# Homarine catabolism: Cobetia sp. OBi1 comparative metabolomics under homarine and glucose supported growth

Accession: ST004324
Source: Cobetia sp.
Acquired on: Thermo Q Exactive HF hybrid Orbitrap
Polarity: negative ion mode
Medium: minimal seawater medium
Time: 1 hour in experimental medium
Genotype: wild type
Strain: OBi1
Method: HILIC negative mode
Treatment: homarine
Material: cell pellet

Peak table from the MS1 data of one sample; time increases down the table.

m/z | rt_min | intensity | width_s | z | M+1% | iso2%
79.029 | 1.90 | 4.9e4 | 13 | - | - | -
225.089 | 1.90 | 4.8e4 | 18 | - | - | -
80.024 | 1.90 | 4.7e4 | 10 | - | - | -
94.040 | 1.90 | 4.1e4 | 12 | - | - | -
142.040 | 1.90 | 4.1e4 | 8 | - | - | -
151.062 | 1.90 | 3.9e4 | 12 | - | - | -
176.082 | 1.90 | 3.9e4 | 10 | - | - | -
140.045 | 1.90 | 3.8e4 | 18 | - | - | -
84.044 | 1.90 | 3.7e4 | 14 | - | - | -
112.039 | 1.90 | 3.3e4 | 19 | - | - | -
216.089 | 1.90 | 3.2e4 | 13 | - | - | -
173.082 | 1.92 | 8.4e4 | 11 | - | - | -
228.160 | 1.94 | 5.8e4 | 4 | - | - | -
117.091 | 1.94 | 3.8e4 | 61 | - | - | -
63.991 | 1.94 | 3.7e4 | 13 | - | - | -
300.170 | 1.94 | 3.5e4 | 10 | - | - | -
277.144 | 1.94 | 3.2e4 | 12 | - | - | -
138.030 | 1.94 | 3.2e4 | 14 | - | - | -
179.056 | 1.95 | 3.2e4 | 5 | - | - | -
161.046 | 1.97 | 4.1e4 | 18 | - | - | -
163.039 | 1.97 | 4.1e4 | 8 | - | - | -
61.009 | 1.97 | 3.5e4 | 28 | - | - | -
228.088 | 1.97 | 3.1e4 | 7 | - | - | -
61.001 | 1.99 | 2.1e5 | 10 | - | - | -
129.055 | 1.99 | 2.0e5 | 12 | - | - | -
149.060 | 1.99 | 1.7e5 | 6 | - | - | -
183.102 | 1.99 | 1.1e5 | 7 | - | - | -
199.006 | 1.99 | 8.7e4 | 6 | - | - | -
61.027 | 1.99 | 7.5e4 | 35 | - | - | -
137.023 | 1.99 | 6.2e4 | 8 | - | - | -
296.142 | 1.99 | 5.7e4 | 14 | - | - | -
185.010 | 1.99 | 3.0e4 | 16 | - | - | -
199.097 | 2.01 | 3.4e4 | 18 | - | - | -
133.040 | 2.02 | 4.2e4 | 17 | - | - | -
159.102 | 2.04 | 1.0e5 | 7 | - | - | -
171.011 | 2.06 | 2.7e5 | 7 | - | - | -
125.899 | 2.06 | 3.4e4 | 8 | - | - | -
148.070 | 2.07 | 4.2e4 | 18 | - | - | -
233.924 | 2.07 | 3.5e4 | 26 | - | - | -
149.076 | 2.09 | 8.0e4 | 12 | - | - | -
113.060 | 2.09 | 3.8e4 | 37 | - | - | -
131.070 | 2.11 | 2.6e5 | 7 | - | - | -
297.134 | 2.11 | 5.9e4 | 10 | - | - | -
214.144 | 2.13 | 3.4e4 | 6 | - | - | -
179.038 | 2.13 | 3.0e4 | 5 | - | - | -
242.052 | 2.14 | 3.7e4 | 27 | - | - | -
173.082 | 2.16 | 9.6e4 | 11 | - | - | -
157.086 | 2.16 | 8.5e4 | 24 | - | - | -
173.117 | 2.16 | 8.4e4 | 9 | - | - | -
198.954 | 2.16 | 3.4e4 | 46 | - | - | -
110.035 | 2.18 | 1.5e5 | 9 | - | - | -
167.057 | 2.18 | 1.0e5 | 154 | - | - | -
151.039 | 2.18 | 3.8e4 | 14 | - | - | -
159.029 | 2.18 | 3.5e4 | 6 | - | - | -
136.051 | 2.20 | 1.7e5 | 9 | - | - | -
121.051 | 2.20 | 1.7e5 | 8 | - | - | -
147.067 | 2.20 | 1.3e5 | 8 | - | - | -
163.062 | 2.20 | 1.3e5 | 8 | - | - | -
159.066 | 2.20 | 1.2e5 | 8 | - | - | -
122.035 | 2.20 | 1.1e5 | 9 | - | - | -
66.008 | 2.20 | 1.1e5 | 7 | - | - | -
65.997 | 2.20 | 8.7e4 | 10 | - | - | -
212.132 | 2.20 | 5.8e4 | 26 | - | - | -
227.124 | 2.20 | 5.1e4 | 16 | - | - | -
292.192 | 2.20 | 4.6e4 | 36 | - | - | -
146.035 | 2.20 | 4.0e4 | 9 | - | - | -
68.024 | 2.20 | 3.8e4 | 7 | - | - | -
165.077 | 2.20 | 3.5e4 | 9 | - | - | -
337.330 | 2.20 | 3.3e4 | 27 | - | - | -
116.933 | 2.21 | 2.9e5 | 137 | - | - | -
169.086 | 2.21 | 8.5e4 | 7 | - | - | -
359.098 | 2.21 | 4.7e4 | 4 | - | - | -
219.175 | 2.21 | 3.2e4 | 21 | - | - | -
115.039 | 2.23 | 1.8e5 | 6 | - | - | -
108.055 | 2.23 | 1.2e5 | 7 | - | - | -
177.077 | 2.23 | 9.4e4 | 7 | - | - | -
162.078 | 2.23 | 5.6e4 | 14 | - | - | -
184.062 | 2.23 | 5.1e4 | 8 | - | - | -
187.061 | 2.23 | 4.3e4 | 14 | - | - | -
174.078 | 2.23 | 4.2e4 | 6 | - | - | -
135.030 | 2.23 | 4.1e4 | 9 | - | - | -
160.051 | 2.23 | 4.1e4 | 12 | - | - | -
85.040 | 2.23 | 3.8e4 | 47 | - | - | -
202.073 | 2.23 | 3.7e4 | 18 | - | - | -
339.078 | 2.25 | 1.2e5 | 5 | - | - | -
95.975 | 2.25 | 1.1e5 | 154 | - | - | -
241.073 | 2.25 | 8.4e4 | 7 | - | - | -
286.087 | 2.25 | 7.5e4 | 5 | - | - | -
248.582 | 2.25 | 3.8e4 | 25 | - | - | -
123.019 | 2.25 | 3.7e4 | 6 | - | - | -
130.040 | 2.26 | 2.2e5 | 8 | 1 | 10 | -
133.051 | 2.26 | 1.9e5 | 8 | - | - | -
118.040 | 2.26 | 1.9e5 | 8 | - | - | -
171.067 | 2.26 | 1.8e5 | 8 | - | - | -
93.000 | 2.26 | 1.7e5 | 5 | - | - | -
131.035 | 2.26 | 1.6e5 | 13 | - | - | -
90.009 | 2.26 | 1.4e5 | 8 | - | - | -
157.051 | 2.26 | 1.3e5 | 8 | - | - | -
74.990 | 2.26 | 1.3e5 | 5 | - | - | -
93.008 | 2.26 | 1.2e5 | 9 | - | - | -
261.134 | 2.26 | 1.2e5 | 6 | - | - | -
92.020 | 2.26 | 1.1e5 | 4 | - | - | -
186.078 | 2.26 | 1.1e5 | 8 | - | - | -
93.018 | 2.26 | 9.5e4 | 6 | - | - | -
144.056 | 2.26 | 8.9e4 | 12 | - | - | -
216.089 | 2.26 | 4.4e4 | 6 | - | - | -
200.093 | 2.26 | 4.3e4 | 8 | - | - | -
119.024 | 2.26 | 4.2e4 | 23 | - | - | -
119.060 | 2.26 | 4.2e4 | 6 | - | - | -
183.067 | 2.26 | 3.4e4 | 26 | - | - | -
122.071 | 2.26 | 3.0e4 | 12 | - | - | -
312.170 | 2.28 | 2.3e5 | 7 | - | - | -
177.033 | 2.28 | 1.7e5 | 4 | - | - | -
143.070 | 2.28 | 1.7e5 | 5 | - | - | -
61.002 | 2.28 | 1.6e5 | 7 | - | - | -
171.024 | 2.28 | 1.4e5 | 4 | - | - | -
136.070 | 2.28 | 1.4e5 | 4 | - | - | -
313.176 | 2.28 | 1.1e5 | 4 | - | - | -
189.077 | 2.28 | 9.6e4 | 5 | - | - | -
99.044 | 2.28 | 7.8e4 | 9 | - | - | -
156.995 | 2.28 | 7.5e4 | 9 | - | - | -
187.097 | 2.28 | 7.1e4 | 8 | - | - | -
145.086 | 2.28 | 6.6e4 | 6 | - | - | -
201.112 | 2.28 | 3.9e4 | 9 | - | - | -
111.008 | 2.28 | 3.2e4 | 42 | - | - | -
125.023 | 2.28 | 3.2e4 | 17 | - | - | -
61.010 | 2.28 | 3.0e4 | 12 | - | - | -
113.034 | 2.30 | 2.1e5 | 12 | - | - | -
99.008 | 2.30 | 1.8e5 | 6 | - | - | -
129.055 | 2.30 | 1.8e5 | 6 | - | - | -
186.113 | 2.30 | 1.5e5 | 3 | - | - | -
117.055 | 2.30 | 1.4e5 | 6 | - | - | -
176.038 | 2.30 | 6.1e4 | 3 | - | - | -
93.019 | 2.30 | 4.3e4 | 15 | - | - | -
652.252 | 2.30 | 4.2e4 | 7 | - | - | -
670.263 | 2.31 | 7.8e4 | 8 | - | - | -
275.071 | 2.31 | 5.9e4 | 15 | - | - | -
164.034 | 2.31 | 5.7e4 | 52 | - | - | -
185.056 | 2.31 | 5.4e4 | 4 | - | - | -
170.081 | 2.31 | 4.5e4 | 12 | - | - | -
68.024 | 2.31 | 3.9e4 | 15 | - | - | -
560.875 | 2.31 | 3.8e4 | 18 | - | - | -
103.014 | 2.31 | 3.8e4 | 52 | - | - | -
170.996 | 2.33 | 6.4e4 | 49 | - | - | -
123.901 | 2.35 | 1.8e5 | 14 | - | - | -
133.991 | 2.35 | 3.8e4 | 31 | - | - | -
61.017 | 2.36 | 1.1e5 | 7 | - | - | -
623.299 | 2.36 | 6.0e4 | 15 | - | - | -
234.932 | 2.36 | 4.5e4 | 105 | - | - | -
94.037 | 2.36 | 3.0e4 | 33 | - | - | -
224.038 | 2.36 | 3.0e4 | 21 | - | - | -
232.924 | 2.38 | 2.1e5 | 107 | - | - | -
169.097 | 2.38 | 1.2e5 | 77 | - | - | -
125.899 | 2.38 | 8.6e4 | 26 | - | - | -
134.046 | 2.38 | 5.0e4 | 18 | - | - | -
127.896 | 2.38 | 4.0e4 | 29 | - | - | -
143.034 | 2.38 | 4.0e4 | 34 | - | - | -
88.987 | 2.38 | 3.5e4 | 28 | - | - | -
135.035 | 2.38 | 3.4e4 | 28 | - | - | -
174.961 | 2.38 | 3.4e4 | 70 | - | - | -
174.954 | 2.40 | 1.4e5 | 107 | - | - | -
105.935 | 2.40 | 9.8e4 | 44 | - | - | -
155.946 | 2.40 | 7.0e4 | 30 | - | - | -
210.931 | 2.40 | 3.9e4 | 34 | - | - | -
227.121 | 2.41 | 4.0e4 | 21 | - | - | -
94.996 | 2.41 | 3.5e4 | 49 | - | - | -
123.901 | 2.43 | 2.0e5 | 20 | - | - | -
107.933 | 2.43 | 5.7e4 | 22 | - | - | -
311.902 | 2.43 | 4.0e4 | 110 | - | - | -
132.867 | 2.43 | 4.0e4 | 20 | - | - | -
203.868 | 2.43 | 3.6e4 | 19 | - | - | -
89.013 | 2.43 | 3.0e4 | 8 | - | - | -
173.957 | 2.45 | 2.0e5 | 111 | - | - | -
313.931 | 2.45 | 1.1e5 | 49 | - | - | -
131.035 | 2.45 | 9.0e4 | 9 | - | - | -
140.009 | 2.45 | 8.6e4 | 35 | - | - | -
233.924 | 2.45 | 4.4e4 | 17 | - | - | -
276.932 | 2.45 | 3.3e4 | 19 | - | - | -
215.082 | 2.45 | 2.9e4 | 17 | - | - | -
194.939 | 2.47 | 1.6e5 | 115 | - | - | -
76.987 | 2.47 | 9.7e4 | 9 | - | - | -
84.019 | 2.47 | 5.5e4 | 8 | - | - | -
152.046 | 2.47 | 3.6e4 | 29 | - | - | -
132.928 | 2.47 | 3.2e4 | 26 | - | - | -
366.035 | 2.47 | 3.2e4 | 63 | - | - | -
134.972 | 2.47 | 3.1e4 | 46 | - | - | -
116.933 | 2.48 | 3.0e5 | 6 | - | - | -
339.904 | 2.48 | 1.9e5 | 70 | - | - | -
206.046 | 2.48 | 4.6e4 | 24 | - | - | -
156.943 | 2.48 | 3.7e4 | 73 | - | - | -
61.008 | 2.48 | 3.0e4 | 11 | - | - | -
61.002 | 2.50 | 6.4e4 | 6 | - | - | -
195.905 | 2.50 | 5.3e4 | 59 | - | - | -
125.034 | 2.52 | 2.9e5 | 5 | - | - | -
310.902 | 2.52 | 1.5e5 | 110 | - | - | -
292.891 | 2.52 | 8.9e4 | 32 | - | - | -
98.955 | 2.52 | 5.5e4 | 14 | - | - | -
298.956 | 2.52 | 5.3e4 | 16 | - | - | -
265.157 | 2.52 | 3.3e4 | 7 | - | - | -
109.941 | 2.53 | 3.5e4 | 83 | - | - | -
122.966 | 2.53 | 3.2e4 | 16 | - | - | -
133.051 | 2.57 | 1.7e5 | 4 | - | - | -
172.062 | 2.57 | 6.6e4 | 11 | - | - | -
376.934 | 2.57 | 3.3e4 | 15 | - | - | -
99.925 | 2.57 | 3.1e4 | 41 | - | - | -
95.984 | 2.60 | 3.3e4 | 10 | - | - | -
116.933 | 2.62 | 2.9e5 | 31 | - | - | -
93.000 | 2.62 | 3.0e4 | 14 | - | - | -
61.004 | 2.64 | 4.8e4 | 26 | - | - | -
121.051 | 2.65 | 1.2e5 | 4 | - | - | -
304.079 | 2.70 | 1.6e5 | 33 | - | - | -
61.027 | 2.70 | 5.7e4 | 15 | - | - | -
68.024 | 2.74 | 6.7e4 | 16 | - | - | -
161.045 | 2.74 | 5.0e4 | 9 | - | - | -
110.043 | 2.74 | 5.0e4 | 17 | - | - | -
165.018 | 2.74 | 3.4e4 | 19 | - | - | -
122.035 | 2.75 | 1.1e5 | 10 | - | - | -
212.018 | 2.75 | 7.0e4 | 19 | - | - | -
189.077 | 2.75 | 6.3e4 | 8 | - | - | -
93.019 | 2.75 | 6.0e4 | 12 | - | - | -
146.096 | 2.75 | 3.8e4 | 28 | - | - | -
120.056 | 2.77 | 2.6e5 | 9 | - | - | -
145.051 | 2.77 | 2.1e5 | 8 | - | - | -
130.040 | 2.77 | 1.9e5 | 8 | - | - | -
133.051 | 2.77 | 1.6e5 | 9 | - | - | -
131.035 | 2.77 | 1.6e5 | 4 | - | - | -
171.067 | 2.77 | 1.5e5 | 5 | - | - | -
96.056 | 2.77 | 1.2e5 | 11 | - | - | -
95.984 | 2.77 | 4.9e4 | 29 | - | - | -
185.082 | 2.77 | 4.8e4 | 17 | - | - | -
190.073 | 2.77 | 4.6e4 | 8 | - | - | -
202.073 | 2.77 | 4.6e4 | 5 | - | - | -
187.062 | 2.77 | 4.2e4 | 6 | - | - | -
173.046 | 2.77 | 3.8e4 | 22 | - | - | -
174.078 | 2.77 | 3.6e4 | 5 | - | - | -
185.154 | 2.77 | 3.4e4 | 13 | - | - | -
183.067 | 2.77 | 3.3e4 | 16 | - | - | -
200.093 | 2.77 | 3.1e4 | 6 | - | - | -
101.034 | 2.77 | 3.0e4 | 68 | - | - | -
198.954 | 2.77 | 2.9e4 | 12 | - | - | -
227.116 | 2.79 | 4.8e4 | 21 | - | - | -
119.024 | 2.79 | 4.4e4 | 15 | - | - | -
156.056 | 2.79 | 3.1e4 | 6 | - | - | -
135.035 | 2.82 | 3.0e4 | 27 | - | - | -
248.582 | 2.84 | 3.5e4 | 11 | - | - | -
61.009 | 2.86 | 3.9e4 | 6 | - | - | -
305.082 | 2.86 | 3.1e4 | 14 | - | - | -
152.034 | 2.86 | 3.1e4 | 57 | - | - | -
140.993 | 2.87 | 1.2e5 | 47 | - | - | -
98.966 | 2.87 | 4.3e4 | 35 | - | - | -
63.961 | 2.87 | 3.4e4 | 38 | - | - | -
121.982 | 2.89 | 3.4e4 | 18 | - | - | -
257.239 | 2.89 | 3.4e4 | 71 | - | - | -
159.011 | 2.91 | 3.9e4 | 34 | - | - | -
379.027 | 2.91 | 3.4e4 | 35 | - | - | -
145.051 | 2.92 | 3.0e5 | 4 | - | - | -
148.051 | 2.92 | 2.0e5 | 4 | - | - | -
133.051 | 2.92 | 2.0e5 | 4 | - | - | -
121.051 | 2.92 | 1.9e5 | 9 | - | - | -
99.019 | 2.92 | 1.9e5 | 5 | - | - | -
66.008 | 2.92 | 1.9e5 | 6 | - | - | -
134.035 | 2.92 | 1.9e5 | 4 | - | - | -
241.083 | 2.92 | 1.8e5 | 36 | - | - | -
110.035 | 2.92 | 1.8e5 | 5 | - | - | -
130.040 | 2.92 | 1.7e5 | 4 | - | - | -
159.067 | 2.92 | 1.5e5 | 4 | - | - | -
157.051 | 2.92 | 1.4e5 | 9 | - | - | -
122.035 | 2.92 | 1.4e5 | 4 | - | - | -
107.024 | 2.92 | 1.2e5 | 14 | - | - | -
93.008 | 2.92 | 1.1e5 | 7 | - | - | -
186.078 | 2.92 | 1.1e5 | 5 | - | - | -
134.071 | 2.92 | 1.1e5 | 11 | - | - | -
177.077 | 2.92 | 9.8e4 | 4 | - | - | -
108.019 | 2.92 | 8.5e4 | 6 | - | - | -
61.027 | 2.92 | 7.6e4 | 28 | - | - | -
74.024 | 2.92 | 7.2e4 | 9 | - | - | -
61.036 | 2.92 | 7.0e4 | 39 | - | - | -
116.024 | 2.92 | 6.4e4 | 6 | - | - | -
125.899 | 2.92 | 5.5e4 | 14 | - | - | -
104.024 | 2.92 | 5.3e4 | 9 | - | - | -
116.034 | 2.92 | 4.6e4 | 22 | - | - | -
277.060 | 2.92 | 4.0e4 | 35 | - | - | -
132.867 | 2.92 | 3.7e4 | 21 | - | - | -
401.106 | 2.94 | 3.3e4 | 38 | - | - | -
133.991 | 2.96 | 1.1e5 | 25 | - | - | -
128.053 | 2.99 | 1.1e5 | 16 | - | - | -
227.111 | 3.03 | 4.9e4 | 30 | - | - | -
219.175 | 3.03 | 3.7e4 | 31 | - | - | -
127.039 | 3.03 | 3.3e4 | 52 | - | - | -
121.051 | 3.06 | 2.8e5 | 7 | - | - | -
133.051 | 3.06 | 2.6e5 | 7 | - | - | -
163.062 | 3.06 | 2.6e5 | 7 | - | - | -
105.045 | 3.06 | 2.5e5 | 7 | - | - | -
148.051 | 3.06 | 2.2e5 | 7 | - | - | -
130.040 | 3.06 | 2.1e5 | 7 | - | - | -
131.035 | 3.06 | 1.9e5 | 7 | - | - | -
118.040 | 3.06 | 1.9e5 | 7 | - | - | -
124.050 | 3.06 | 1.9e5 | 7 | - | - | -
122.035 | 3.06 | 1.8e5 | 7 | - | - | -
159.067 | 3.06 | 1.8e5 | 7 | - | - | -
147.066 | 3.06 | 1.7e5 | 16 | - | - | -
134.035 | 3.06 | 1.7e5 | 8 | - | - | -
171.067 | 3.06 | 1.6e5 | 7 | - | - | -
138.066 | 3.06 | 1.5e5 | 7 | - | - | -
150.066 | 3.06 | 1.5e5 | 7 | - | - | -
157.051 | 3.06 | 1.4e5 | 7 | - | - | -
177.077 | 3.06 | 1.4e5 | 7 | - | - | -
186.078 | 3.06 | 1.3e5 | 7 | - | - | -
175.062 | 3.06 | 1.2e5 | 13 | - | - | -
162.066 | 3.06 | 1.1e5 | 7 | - | - | -
121.040 | 3.06 | 9.3e4 | 7 | - | - | -
116.024 | 3.06 | 8.5e4 | 10 | - | - | -
146.071 | 3.06 | 7.3e4 | 14 | - | - | -
135.067 | 3.06 | 7.3e4 | 14 | - | - | -
160.050 | 3.06 | 6.1e4 | 8 | - | - | -
152.046 | 3.06 | 4.1e4 | 11 | - | - | -
108.056 | 3.08 | 1.1e5 | 7 | - | - | -
90.009 | 3.08 | 1.1e5 | 8 | - | - | -
149.046 | 3.08 | 1.1e5 | 7 | - | - | -
162.078 | 3.08 | 7.8e4 | 6 | - | - | -
161.082 | 3.08 | 7.6e4 | 6 | - | - | -
198.078 | 3.08 | 6.9e4 | 6 | - | - | -
190.073 | 3.08 | 6.0e4 | 6 | - | - | -
187.062 | 3.08 | 6.0e4 | 9 | - | - | -
89.013 | 3.08 | 5.6e4 | 7 | - | - | -
119.060 | 3.08 | 5.5e4 | 5 | - | - | -
225.089 | 3.08 | 4.8e4 | 8 | - | - | -
129.038 | 3.08 | 3.3e4 | 18 | - | - | -
173.046 | 3.08 | 3.1e4 | 7 | - | - | -
139.974 | 3.08 | 3.1e4 | 15 | - | - | -
212.016 | 3.09 | 5.8e4 | 20 | - | - | -
94.962 | 3.09 | 3.9e4 | 36 | - | - | -
136.051 | 3.11 | 3.1e5 | 7 | - | - | -
110.035 | 3.11 | 3.0e5 | 7 | - | - | -
82.029 | 3.11 | 2.8e5 | 6 | - | - | -
81.045 | 3.11 | 2.6e5 | 12 | - | - | -
95.024 | 3.11 | 2.4e5 | 9 | - | - | -
123.055 | 3.11 | 2.4e5 | 11 | - | - | -
107.024 | 3.11 | 1.6e5 | 7 | - | - | -
65.997 | 3.11 | 1.4e5 | 7 | - | - | -
134.071 | 3.11 | 1.3e5 | 8 | - | - | -
67.029 | 3.11 | 1.3e5 | 7 | - | - | -
172.062 | 3.11 | 1.2e5 | 6 | - | - | -
104.024 | 3.11 | 1.1e5 | 5 | - | - | -
189.077 | 3.11 | 1.0e5 | 9 | - | - | -
173.082 | 3.11 | 9.7e4 | 15 | - | - | -
84.019 | 3.11 | 9.0e4 | 9 | - | - | -
160.062 | 3.11 | 8.2e4 | 11 | - | - | -
161.046 | 3.11 | 6.6e4 | 7 | - | - | -
165.077 | 3.11 | 6.1e4 | 24 | - | - | -
135.055 | 3.11 | 5.4e4 | 21 | - | - | -
148.062 | 3.11 | 5.2e4 | 6 | - | - | -
119.024 | 3.11 | 3.8e4 | 15 | - | - | -
119.035 | 3.11 | 3.2e4 | 8 | - | - | -
208.934 | 3.13 | 6.7e4 | 140 | - | - | -
107.036 | 3.15 | 2.8e5 | 7 | - | - | -
332.884 | 3.15 | 5.0e4 | 46 | - | - | -
130.057 | 3.15 | 4.7e4 | 25 | - | - | -
227.114 | 3.15 | 4.4e4 | 17 | - | - | -
242.052 | 3.16 | 5.4e4 | 59 | - | - | -
61.017 | 3.18 | 9.0e4 | 5 | - | - | -
61.027 | 3.18 | 6.1e4 | 46 | - | - | -
61.010 | 3.18 | 3.4e4 | 18 | - | - | -
133.051 | 3.20 | 2.2e5 | 4 | - | - | -
130.040 | 3.20 | 2.2e5 | 5 | - | - | -
131.035 | 3.20 | 1.9e5 | 5 | - | - | -
171.067 | 3.20 | 1.6e5 | 5 | - | - | -
159.067 | 3.20 | 1.5e5 | 4 | - | - | -
186.078 | 3.20 | 1.2e5 | 8 | - | - | -
108.019 | 3.20 | 7.5e4 | 4 | - | - | -
173.046 | 3.20 | 3.7e4 | 5 | - | - | -
78.966 | 3.21 | 8.0e4 | 85 | - | - | -
94.962 | 3.21 | 3.4e4 | 15 | - | - | -
61.002 | 3.23 | 1.6e5 | 10 | - | - | -
103.014 | 3.23 | 3.8e4 | 23 | - | - | -
200.997 | 3.26 | 5.1e4 | 132 | - | - | -
61.005 | 3.26 | 4.2e4 | 14 | - | - | -
336.899 | 3.31 | 6.5e4 | 85 | - | - | -
275.071 | 3.31 | 3.2e4 | 29 | - | - | -
206.046 | 3.33 | 3.8e4 | 28 | - | - | -
136.051 | 3.37 | 2.3e5 | 6 | - | - | -
76.987 | 3.37 | 2.3e5 | 8 | - | - | -
148.051 | 3.37 | 2.0e5 | 5 | - | - | -
95.024 | 3.37 | 1.9e5 | 6 | - | - | -
159.067 | 3.37 | 1.3e5 | 6 | - | - | -
134.071 | 3.37 | 1.3e5 | 6 | - | - | -
108.019 | 3.37 | 1.1e5 | 5 | - | - | -
69.008 | 3.37 | 9.1e4 | 6 | - | - | -
173.082 | 3.37 | 8.2e4 | 6 | - | - | -
131.070 | 3.37 | 3.1e4 | 51 | - | - | -
121.051 | 3.38 | 2.7e5 | 5 | - | - | -
130.040 | 3.38 | 2.6e5 | 5 | - | - | -
110.035 | 3.38 | 2.6e5 | 5 | - | - | -
163.062 | 3.38 | 2.5e5 | 5 | - | - | -
105.045 | 3.38 | 2.4e5 | 5 | - | - | -
133.051 | 3.38 | 2.4e5 | 5 | - | - | -
131.035 | 3.38 | 2.2e5 | 6 | - | - | -
81.045 | 3.38 | 2.1e5 | 5 | - | - | -
66.008 | 3.38 | 2.0e5 | 14 | - | - | -
150.066 | 3.38 | 1.9e5 | 5 | - | - | -
